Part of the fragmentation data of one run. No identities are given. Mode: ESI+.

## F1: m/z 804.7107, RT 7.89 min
strong (>30%): 213.006 214.986 229.001 769.672
medium (5-30%): 184.074 197.011 198.991 230.981 232.996 247.012 267.090 281.105 283.085 435.276
weak (<5%): 248.991 297.100 299.079 433.784 449.292 451.269 554.065 773.306

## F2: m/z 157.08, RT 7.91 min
strong (>30%): 115.964 157.084
medium (5-30%): 133.975
weak (<5%): 116.972

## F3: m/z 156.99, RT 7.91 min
strong (>30%): 115.964
medium (5-30%): 133.975
weak (<5%): 116.972

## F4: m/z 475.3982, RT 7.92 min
strong (>30%): 171.014 307.109 363.170
medium (5-30%): 153.003 155.019 239.112 251.046 342.105 450.926

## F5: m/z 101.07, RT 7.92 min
strong (>30%): 101.071 101.079
medium (5-30%): 101.061 101.108
weak (<5%): 101.115

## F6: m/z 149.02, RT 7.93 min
strong (>30%): 149.023
medium (5-30%): 121.029
weak (<5%): 105.034 121.065 121.101 121.967 131.049

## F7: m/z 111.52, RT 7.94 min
strong (>30%): 100.957 102.957 104.952

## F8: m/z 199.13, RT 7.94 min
strong (>30%): 100.076 111.117 199.130
medium (5-30%): 158.154
weak (<5%): 115.964 163.148 175.985

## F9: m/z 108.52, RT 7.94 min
strong (>30%): 106.850

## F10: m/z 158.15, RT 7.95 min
strong (>30%): 158.154
medium (5-30%): 102.092
weak (<5%): 115.964 116.107 116.968

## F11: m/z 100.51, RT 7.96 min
strong (>30%): 100.076
weak (<5%): 100.112 100.957

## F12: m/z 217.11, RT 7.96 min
strong (>30%): 111.044 155.070 173.081
medium (5-30%): 101.060 129.055 129.070

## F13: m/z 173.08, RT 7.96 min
strong (>30%): 173.078
medium (5-30%): 131.930 149.940
weak (<5%): 146.887 150.013 165.188

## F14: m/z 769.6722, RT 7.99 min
strong (>30%): 214.986 229.001
medium (5-30%): 197.011 198.991 213.006 230.981 232.996 247.012 248.992 769.671
weak (<5%): 210.991 267.090 281.104 283.084 297.100 299.079 435.277 447.349

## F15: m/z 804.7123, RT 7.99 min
strong (>30%): 213.006 229.001 769.672
medium (5-30%): 184.073 197.012 198.990 214.986 230.981 232.996 247.012 267.090 281.105 283.084 435.279 449.294 451.273
weak (<5%): 248.992 297.100 299.080

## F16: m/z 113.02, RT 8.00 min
strong (>30%): 102.955

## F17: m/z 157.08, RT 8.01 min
strong (>30%): 115.964 157.084
medium (5-30%): 133.975

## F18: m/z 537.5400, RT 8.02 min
strong (>30%): 282.279
medium (5-30%): 281.295 299.062 299.305 300.062
weak (<5%): 167.055

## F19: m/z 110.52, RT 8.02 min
strong (>30%): 102.956 106.015

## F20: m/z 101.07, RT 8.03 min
strong (>30%): 101.071 101.079
medium (5-30%): 101.108
weak (<5%): 100.957 101.115

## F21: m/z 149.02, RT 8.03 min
strong (>30%): 149.023
medium (5-30%): 121.028
weak (<5%): 105.034 121.966 131.049

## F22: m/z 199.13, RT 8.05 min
strong (>30%): 199.130
medium (5-30%): 100.076 111.117 158.153
weak (<5%): 106.082 115.964 158.003

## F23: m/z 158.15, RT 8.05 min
strong (>30%): 158.154
medium (5-30%): 102.092 115.964
weak (<5%): 115.054 116.967

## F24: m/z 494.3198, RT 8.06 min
strong (>30%): 253.042 309.104 365.167
medium (5-30%): 421.230

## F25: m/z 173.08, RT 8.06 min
strong (>30%): 173.078
medium (5-30%): 131.930 149.940
weak (<5%): 103.877 141.106

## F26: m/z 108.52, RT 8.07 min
strong (>30%): 108.081
weak (<5%): 108.044

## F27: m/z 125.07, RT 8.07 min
strong (>30%): 125.071
weak (<5%): 107.061 107.086 108.064

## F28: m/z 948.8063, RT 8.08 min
strong (>30%): 229.001 601.486 769.673
medium (5-30%): 197.011 198.990 213.006 214.986 232.997 240.983 247.012 254.963 254.999 256.979 267.090 270.994 281.105 283.084 297.100 299.078 325.075 339.092 435.280

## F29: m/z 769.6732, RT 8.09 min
strong (>30%): 213.006 214.986 229.001
medium (5-30%): 197.011 198.990 230.981 232.996 247.012 248.991 769.674
weak (<5%): 210.991 217.001 223.027 231.016 267.090 281.105 283.085 297.101 299.080 435.277 447.347

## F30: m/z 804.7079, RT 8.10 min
strong (>30%): 213.006 214.986 229.001 769.673
medium (5-30%): 197.012 198.991 230.982 232.996 247.012 248.991 267.089 281.104 283.083 297.100 299.079 435.277
weak (<5%): 184.074 231.017 449.293 451.272

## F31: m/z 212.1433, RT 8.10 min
strong (>30%): 212.143
medium (5-30%): 120.081 181.101
weak (<5%): 149.132

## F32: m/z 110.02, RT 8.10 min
strong (>30%): 110.060 110.072

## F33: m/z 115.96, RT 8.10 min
strong (>30%): 103.908

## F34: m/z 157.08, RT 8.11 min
strong (>30%): 115.964 157.084
medium (5-30%): 133.975
weak (<5%): 116.972

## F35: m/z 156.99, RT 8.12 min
strong (>30%): 115.964
medium (5-30%): 133.975
weak (<5%): 116.972

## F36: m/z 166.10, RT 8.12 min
strong (>30%): 124.087 166.097
medium (5-30%): 115.964 125.071 138.081
weak (<5%): 116.972 125.082 142.967 148.112

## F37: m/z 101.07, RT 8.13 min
strong (>30%): 101.071
medium (5-30%): 101.079 101.108
weak (<5%): 101.035 101.116

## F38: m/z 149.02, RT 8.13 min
strong (>30%): 149.023
medium (5-30%): 105.034 121.029
weak (<5%): 107.048 107.061 107.086 121.101 121.966 131.049

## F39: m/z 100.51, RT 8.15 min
strong (>30%): 100.076
medium (5-30%): 100.113
weak (<5%): 100.957

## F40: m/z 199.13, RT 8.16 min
strong (>30%): 199.130
medium (5-30%): 100.076 111.117 115.965 158.154
weak (<5%): 111.044 124.020 175.987 181.159

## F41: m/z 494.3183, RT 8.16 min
strong (>30%): 253.042 309.105 365.167
medium (5-30%): 421.230
weak (<5%): 336.802

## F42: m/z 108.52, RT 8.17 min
strong (>30%): 102.090

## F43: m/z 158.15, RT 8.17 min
strong (>30%): 158.154
medium (5-30%): 102.092 115.964
weak (<5%): 116.967 133.975 143.073

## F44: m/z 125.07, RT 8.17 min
strong (>30%): 125.071
weak (<5%): 107.061 107.086 108.080

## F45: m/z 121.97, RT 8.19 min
strong (>30%): 121.966
medium (5-30%): 103.956 107.073
weak (<5%): 102.046

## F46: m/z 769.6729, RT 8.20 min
strong (>30%): 213.006 214.986 229.001
medium (5-30%): 197.011 198.991 230.981 232.996 247.012 248.991 267.090 435.277 769.673
weak (<5%): 231.018 281.105 283.084 297.099

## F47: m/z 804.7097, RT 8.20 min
strong (>30%): 214.986 229.001 769.673
medium (5-30%): 197.011 198.991 213.006 230.981 232.996 247.012 248.991 267.090 281.105 283.084 297.101 435.277 449.293
weak (<5%): 231.018 299.079 451.273

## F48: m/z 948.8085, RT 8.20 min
strong (>30%): 213.006 214.985 229.001 601.485 769.673
medium (5-30%): 197.011 232.996 240.984 247.012 248.991 254.962 254.999 256.979 267.088 268.978 281.105 283.084 297.100 299.080 325.077 339.092 435.279

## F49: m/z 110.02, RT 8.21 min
strong (>30%): 110.072
medium (5-30%): 110.060
weak (<5%): 110.097

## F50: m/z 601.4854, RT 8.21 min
strong (>30%): 213.006 214.985 229.001
medium (5-30%): 197.011 198.991 232.996 247.012 248.991 267.089
weak (<5%): 138.107 230.982 245.863 281.106 283.085 289.859 297.100 299.080 300.828 421.064 528.172

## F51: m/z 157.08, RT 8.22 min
strong (>30%): 115.964 157.084
medium (5-30%): 133.975
weak (<5%): 116.972

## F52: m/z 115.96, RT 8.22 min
strong (>30%): 115.964 116.107 116.144
medium (5-30%): 116.082
weak (<5%): 116.018 116.071

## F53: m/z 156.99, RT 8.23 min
strong (>30%): 115.964
medium (5-30%): 133.975

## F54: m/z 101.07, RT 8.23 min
strong (>30%): 101.071
medium (5-30%): 101.079 101.108
weak (<5%): 101.035 101.115

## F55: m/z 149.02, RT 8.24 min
strong (>30%): 149.023
medium (5-30%): 121.029
weak (<5%): 105.034 111.044 121.966 122.071

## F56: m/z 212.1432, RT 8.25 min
strong (>30%): 120.081 212.143
medium (5-30%): 181.101
weak (<5%): 106.063 118.146 119.061 135.118

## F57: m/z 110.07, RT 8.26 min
strong (>30%): 110.072
medium (5-30%): 110.060

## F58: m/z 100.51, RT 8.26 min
strong (>30%): 100.076
medium (5-30%): 100.112
weak (<5%): 100.957

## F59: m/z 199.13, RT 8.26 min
strong (>30%): 199.130
medium (5-30%): 100.076 111.117 158.154
weak (<5%): 175.868

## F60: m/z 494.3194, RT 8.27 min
strong (>30%): 253.042 309.105 365.167
medium (5-30%): 336.802 421.230
weak (<5%): 318.792 363.790 381.799 408.787

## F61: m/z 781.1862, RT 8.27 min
strong (>30%): 781.188
medium (5-30%): 213.007 214.984 229.002 230.001 281.105 287.007 300.060 301.059 302.058 357.069 358.066 361.027 433.296 601.485 602.492
weak (<5%): 167.055 220.825 267.089 359.068 362.024 705.285

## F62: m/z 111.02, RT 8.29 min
strong (>30%): 104.122

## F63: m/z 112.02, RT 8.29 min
strong (>30%): 100.957 107.013

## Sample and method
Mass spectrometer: qExactive
Run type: blank
Method: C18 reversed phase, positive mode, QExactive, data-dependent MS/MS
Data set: Fermentation Festival Samples GNPS
MassIVE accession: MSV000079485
